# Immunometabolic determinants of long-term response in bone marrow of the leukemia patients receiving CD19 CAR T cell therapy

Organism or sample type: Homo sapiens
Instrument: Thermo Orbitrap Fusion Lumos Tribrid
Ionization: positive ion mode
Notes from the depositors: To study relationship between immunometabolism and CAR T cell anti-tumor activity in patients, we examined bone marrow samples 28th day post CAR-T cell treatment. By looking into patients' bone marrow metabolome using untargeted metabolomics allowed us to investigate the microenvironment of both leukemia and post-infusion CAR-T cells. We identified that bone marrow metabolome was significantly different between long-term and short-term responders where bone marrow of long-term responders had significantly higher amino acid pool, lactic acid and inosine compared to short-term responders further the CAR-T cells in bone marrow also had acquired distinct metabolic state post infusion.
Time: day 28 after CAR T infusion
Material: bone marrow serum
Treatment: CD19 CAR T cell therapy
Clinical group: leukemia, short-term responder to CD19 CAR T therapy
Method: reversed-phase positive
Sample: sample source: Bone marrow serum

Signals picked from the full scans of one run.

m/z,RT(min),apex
1147.327,12.72,1.0e6
111.080,12.72,9.7e5
1146.327,12.72,8.2e5
377.167,12.74,1.3e6
309.131,12.74,1.1e6
124.076,12.75,3.2e6
353.157,12.75,1.9e6
355.173,12.75,1.0e6
453.210,12.75,1.0e6
467.225,12.75,1.0e6
341.195,12.75,9.1e5
980.278,12.76,2.1e6
295.116,12.76,1.5e6
337.163,12.76,1.4e6
381.189,12.77,1.9e6
425.215,12.77,1.4e6
409.220,12.78,9.7e5
379.173,12.78,8.2e5
274.165,12.78,1.4e6
439.231,12.78,1.3e6
339.142,12.78,1.0e6
325.201,12.78,8.3e5
339.179,12.78,8.3e5
178.287,12.79,2.7e6
460.204,12.79,9.1e5
295.152,12.79,8.4e5
266.166,12.79,7.9e5
483.257,12.79,7.8e5
437.215,12.79,7.8e5
123.080,12.80,5.7e6
395.205,12.80,1.1e6
383.204,12.80,1.1e6
146.980,12.81,4.3e6
1072.308,12.81,1.0e6
367.210,12.83,7.7e5
367.173,12.84,1.3e6
397.184,12.84,1.2e6
288.181,12.84,8.9e5
740.522,12.85,1.2e6
369.189,12.85,9.5e5
748.524,12.86,7.7e5
469.241,12.87,7.7e5
323.147,12.89,1.7e6
351.178,12.89,1.1e6
464.284,12.90,1.5e6
325.163,12.90,1.0e6
768.553,12.90,8.9e5
238.144,12.90,8.0e5
750.543,12.91,7.9e5
202.217,12.93,4.1e6
130.159,12.93,2.7e6
186.222,12.93,1.6e6
356.168,12.93,8.6e5
792.590,12.93,7.7e5
173.201,12.94,1.5e6
311.147,12.94,1.4e6
308.186,12.94,1.3e6
834.600,12.94,1.3e6
222.149,12.94,1.2e6
766.575,12.94,1.2e6
522.287,12.94,1.1e6
213.113,12.94,1.0e6
544.269,12.94,9.3e5
754.537,12.94,9.2e5
118.123,12.94,8.1e5
465.285,12.94,7.6e5
194.118,12.95,6.5e6
804.552,12.95,5.8e6
138.091,12.95,4.0e6
250.144,12.95,3.5e6
518.322,12.95,3.4e6
180.102,12.95,3.0e6
703.575,12.95,3.0e6
830.567,12.95,2.6e6
145.170,12.95,2.6e6
490.280,12.95,2.1e6
546.355,12.95,2.0e6
828.552,12.95,1.9e6
272.150,12.95,1.8e6
226.952,12.95,1.7e6
757.558,12.95,1.6e6
764.523,12.95,1.6e6
220.133,12.95,1.6e6
832.583,12.95,1.5e6
733.557,12.95,1.4e6
128.143,12.95,1.2e6
701.560,12.95,1.2e6
848.539,12.95,1.2e6
744.554,12.95,1.2e6
525.374,12.95,1.2e6
766.535,12.95,1.1e6
230.140,12.95,1.1e6
482.324,12.95,1.0e6
544.338,12.95,9.8e5
497.273,12.95,9.2e5
204.138,12.95,9.0e5
341.157,12.95,8.7e5
802.537,12.95,8.3e5
399.199,12.95,8.0e5
498.345,12.95,7.6e5
234.149,12.96,2.4e6
776.232,12.96,2.3e6
165.113,12.96,2.2e6
778.231,12.96,1.9e6
761.582,12.96,1.7e6
811.602,12.96,1.2e6
675.544,12.96,9.8e5
127.967,12.97,3.9e6
144.961,12.97,2.8e6
443.812,12.98,2.6e6
560.754,12.98,2.4e6
411.825,12.98,2.0e6
146.988,12.98,1.6e6
187.981,12.99,6.2e6
561.752,12.99,4.5e6
440.818,12.99,4.0e6
439.820,12.99,3.4e6
109.515,12.99,3.2e6
663.677,12.99,2.9e6
336.908,12.99,2.7e6
182.022,12.99,2.6e6
250.863,12.99,2.6e6
787.602,12.99,2.1e6
313.892,12.99,2.0e6
557.770,12.99,1.9e6
149.952,12.99,1.6e6
129.965,12.99,1.3e6
184.002,13.00,6.1e6
665.673,13.00,5.6e6
117.980,13.00,5.4e6
147.952,13.00,5.1e6
666.671,13.00,5.0e6
481.845,13.00,4.4e6
133.975,13.00,4.0e6
119.957,13.00,3.9e6
483.840,13.00,3.8e6
126.967,13.00,3.5e6
482.843,13.00,3.0e6
631.772,13.00,3.0e6
181.015,13.00,2.9e6
590.744,13.00,2.9e6
101.964,13.00,2.9e6
226.012,13.00,2.8e6
630.774,13.00,2.7e6
337.907,13.00,2.4e6
416.815,13.00,2.4e6
102.954,13.00,2.4e6
102.010,13.00,2.3e6
589.747,13.00,2.3e6
494.213,13.00,2.3e6
119.975,13.00,2.2e6
106.520,13.00,2.2e6
373.792,13.00,2.2e6
118.028,13.00,2.0e6
481.714,13.00,2.0e6
710.680,13.00,1.9e6
128.963,13.00,1.9e6
264.893,13.00,1.8e6
169.984,13.00,1.8e6
211.010,13.00,1.6e6
812.606,13.00,1.5e6
270.869,13.00,1.4e6
119.026,13.00,1.2e6
562.750,13.01,6.5e6
414.819,13.01,6.3e6
412.824,13.01,6.2e6
132.531,13.01,6.1e6
138.980,13.01,5.8e6
664.675,13.01,5.6e6
482.213,13.01,5.4e6
296.881,13.01,5.4e6
134.972,13.01,5.0e6
415.817,13.01,4.9e6
178.288,13.01,4.2e6
563.748,13.01,4.0e6
251.860,13.01,3.7e6
124.964,13.01,3.2e6
564.746,13.01,3.0e6
112.516,13.01,2.5e6
156.981,13.01,2.3e6
633.768,13.01,2.3e6
740.672,13.01,2.2e6
126.970,13.01,2.0e6
120.965,13.01,1.9e6
307.915,13.01,1.9e6
462.829,13.01,1.8e6
135.970,13.01,1.3e6
107.518,13.01,1.2e6
132.957,13.01,1.0e6
125.962,13.02,5.1e6
442.814,13.02,3.8e6
591.743,13.02,3.2e6
861.494,13.02,2.9e6
632.770,13.02,2.5e6
107.019,13.02,2.4e6
372.794,13.02,2.1e6
508.221,13.02,1.6e6
252.858,13.03,4.2e6
494.713,13.03,3.7e6
506.712,13.03,2.9e6
